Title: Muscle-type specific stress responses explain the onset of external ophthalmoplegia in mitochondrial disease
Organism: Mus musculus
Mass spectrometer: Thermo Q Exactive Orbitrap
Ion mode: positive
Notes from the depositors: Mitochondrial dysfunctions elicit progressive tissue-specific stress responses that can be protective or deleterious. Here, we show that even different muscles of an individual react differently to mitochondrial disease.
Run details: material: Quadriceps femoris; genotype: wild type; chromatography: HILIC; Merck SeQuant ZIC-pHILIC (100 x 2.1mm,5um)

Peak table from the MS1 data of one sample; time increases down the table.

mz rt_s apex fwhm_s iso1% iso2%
106.972 4 1.3e6 13 - -
74.114 4 1.5e5 8 - -
428.276 6 1.5e5 12 - -
167.154 7 1.2e6 12 11 -
74.099 9 1.7e5 10 - -
82.053 18 2.0e6 14 - -
72.081 18 4.6e5 87 - -
106.972 21 9.5e5 5 - -
114.066 28 1.6e6 25 - -
114.066 35 1.9e6 7 - -
56.050 35 1.9e5 112 - -
118.086 36 2.4e6 17 - -
82.053 36 2.0e6 13 - -
106.972 36 1.6e6 14 - -
138.066 36 4.0e5 99 6 -
128.949 40 1.9e5 21 - -
82.053 43 1.9e6 5 - -
106.972 43 1.3e6 7 - -
61.040 43 6.4e5 26 - -
114.066 45 1.6e6 14 - -
128.949 47 2.3e5 25 - -
82.053 54 1.8e6 12 - -
114.066 54 1.7e6 15 - -
81.045 54 6.9e5 12 - -
273.167 56 3.3e5 62 - -
193.134 56 1.5e5 57 - -
82.053 59 1.7e6 5 - -
82.053 63 2.2e6 5 1 -
106.972 63 1.6e6 12 - -
61.040 63 6.9e5 7 - -
128.949 63 2.2e5 8 - -
104.071 65 8.3e5 39 - -
81.045 68 7.3e5 13 - -
118.086 79 2.2e6 65 - -
106.972 79 1.7e6 20 - -
130.958 79 2.7e5 74 - -
212.936 80 1.1e6 64 - -
104.071 80 8.5e5 12 - -
224.128 80 6.4e5 59 13 -
274.936 80 6.2e5 62 - -
190.108 80 5.1e5 43 - -
208.939 80 4.9e5 36 - -
222.113 80 4.0e5 39 - -
241.155 80 3.0e5 58 - -
215.125 80 2.8e5 41 - -
144.982 80 2.0e5 91 - -
212.033 80 1.7e5 56 - -
183.102 80 1.6e5 31 - -
114.066 82 1.8e6 13 - -
59.061 82 6.3e5 18 - -
104.071 85 7.6e5 7 - -
446.846 87 1.4e5 34 - -
526.884 88 3.7e5 51 - -
340.882 97 1.4e6 44 4 2
252.928 97 1.0e6 62 - -
380.875 97 3.7e5 44 - -
128.949 97 3.1e5 19 - -
486.865 97 2.1e5 63 - -
424.864 97 1.9e5 47 - -
331.209 97 1.8e5 71 17 -
296.918 98 1.7e6 57 4 2
318.900 98 1.3e6 56 5 -
380.901 98 7.5e5 53 - -
402.883 98 5.0e5 55 6 -
464.883 98 3.4e5 49 - -
358.919 98 2.9e5 56 - -
548.866 98 2.1e5 47 - -
358.893 98 1.4e5 58 - -
130.159 99 7.9e5 55 10 -
104.071 99 7.4e5 15 - -
128.950 99 3.1e5 11 - -
442.901 101 1.4e5 52 - -
384.582 102 1.9e5 9 - -
292.192 104 6.9e5 7 27 -
347.227 104 5.8e5 7 - -
391.746 104 4.0e5 8 - -
290.792 104 3.8e5 8 - -
267.785 104 3.5e5 6 - -
347.628 104 3.3e5 8 - -
290.591 104 3.0e5 7 - -
412.306 104 2.2e5 8 47 -
347.828 104 1.6e5 5 - -
270.685 104 1.5e5 4 - -
202.108 104 1.4e5 11 - -
362.987 105 2.0e6 7 35 -
363.238 105 1.6e6 8 23 -
334.479 105 1.3e6 8 42 -
334.730 105 1.1e6 9 - -
540.427 105 8.4e5 14 37 -
290.189 105 8.4e5 8 50 -
434.781 105 8.1e5 9 - -
433.782 105 7.7e5 9 38 -
263.685 105 6.1e5 7 25 -
350.207 105 6.1e5 9 56 -
405.525 105 6.1e5 9 - -
324.621 105 6.0e5 6 - -
347.428 105 5.8e5 8 - -
292.443 105 5.6e5 7 - -
324.421 105 5.1e5 7 - -
391.495 105 4.6e5 11 - -
263.935 105 4.6e5 8 - -
666.368 105 4.0e5 9 41 -
381.056 105 3.9e5 6 - -
404.063 105 3.7e5 7 - -
324.822 105 3.6e5 5 - -
381.257 105 2.5e5 8 - -
290.992 105 2.3e5 5 - -
682.364 105 2.1e5 6 - -
332.872 105 2.0e5 8 - -
384.084 105 1.9e5 6 - -
268.186 105 1.8e5 5 - -
332.185 105 1.8e5 12 - -
336.720 105 1.7e5 6 - -
335.231 105 1.6e5 7 - -
289.691 105 1.6e5 8 - -
370.033 105 1.5e5 5 - -
320.701 105 1.4e5 6 - -
317.715 105 1.4e5 7 - -
422.592 105 1.3e5 7 - -
536.166 106 2.2e6 12 47 28
389.254 106 2.0e6 9 64 -
351.243 106 1.8e6 11 74 -
256.851 106 1.5e6 9 41 -
801.553 106 1.4e6 12 53 -
294.861 106 1.1e6 7 51 -
483.982 106 1.1e6 11 - -
357.215 106 8.5e5 7 37 -
434.033 106 6.7e5 9 - -
405.274 106 5.9e5 8 53 -
383.400 106 4.6e5 41 - -
427.265 106 3.9e5 9 74 -
568.458 106 3.7e5 14 46 -
403.862 106 3.0e5 9 - -
497.208 106 2.9e5 7 - -
708.511 106 1.8e5 8 - -
498.804 106 1.7e5 6 - -
270.518 106 1.6e5 8 - -
462.540 106 1.6e5 7 - -
449.361 106 1.6e5 7 - -
680.481 107 1.8e6 13 45 13
521.992 107 2.8e5 8 - -
637.305 107 2.5e5 12 - -
416.374 107 2.2e5 8 - -
444.405 107 2.0e5 9 - -
534.287 107 1.7e5 8 - -
505.078 107 1.6e5 9 - -
193.139 107 1.3e5 6 - -
445.636 108 1.0e6 15 104 -
484.316 108 4.6e5 12 - -
527.365 108 2.5e5 8 - -
578.040 108 2.5e5 13 123 -
504.827 108 1.8e5 9 - -
377.303 108 1.6e5 7 - -
336.568 108 1.5e5 6 - -
610.185 108 1.5e5 6 - -
654.332 110 1.8e6 13 35 -
714.469 110 1.2e6 12 44 11
483.647 110 1.1e6 11 - -
400.342 110 4.1e5 12 - -
540.029 110 3.8e5 6 - -
427.379 110 3.4e5 11 - -
447.347 110 3.2e5 13 - -
469.177 110 2.8e5 16 - -
510.318 110 2.5e5 9 - -
667.950 110 2.3e5 6 - -
539.164 110 2.2e5 8 - -
442.389 110 1.8e5 11 - -
540.698 110 1.8e5 7 - -
462.322 110 1.7e5 7 - -
476.068 110 1.6e5 8 - -
329.243 111 2.2e6 12 19 -
391.284 111 1.7e6 12 25 -
441.788 111 1.7e6 12 51 -
344.316 111 1.5e6 15 23 -
639.341 111 1.3e6 12 - -
489.228 111 9.9e5 13 35 -
419.316 111 6.5e5 14 - -
621.310 111 6.1e5 12 - -
404.283 111 5.8e5 14 - -
663.454 111 5.6e5 14 - -
339.290 111 4.0e5 10 - -
388.342 111 3.5e5 12 - -
338.325 111 3.4e5 12 - -
433.331 111 3.1e5 9 - -
468.442 111 2.9e5 6 - -
370.270 111 2.8e5 7 - -
421.310 111 2.7e5 8 - -
567.365 111 2.7e5 8 - -
430.961 111 2.5e5 6 - -
369.337 111 2.0e5 11 - -
421.330 111 2.0e5 9 - -
345.237 112 2.4e6 12 - -
506.255 112 2.2e6 12 25 -
343.222 112 2.1e6 13 - -
434.291 112 2.0e6 12 27 -
253.253 112 1.8e6 13 24 -
327.290 112 1.5e6 14 22 -
399.251 112 1.3e6 15 23 -
526.361 112 1.2e6 10 58 -
355.284 112 1.1e6 16 - -
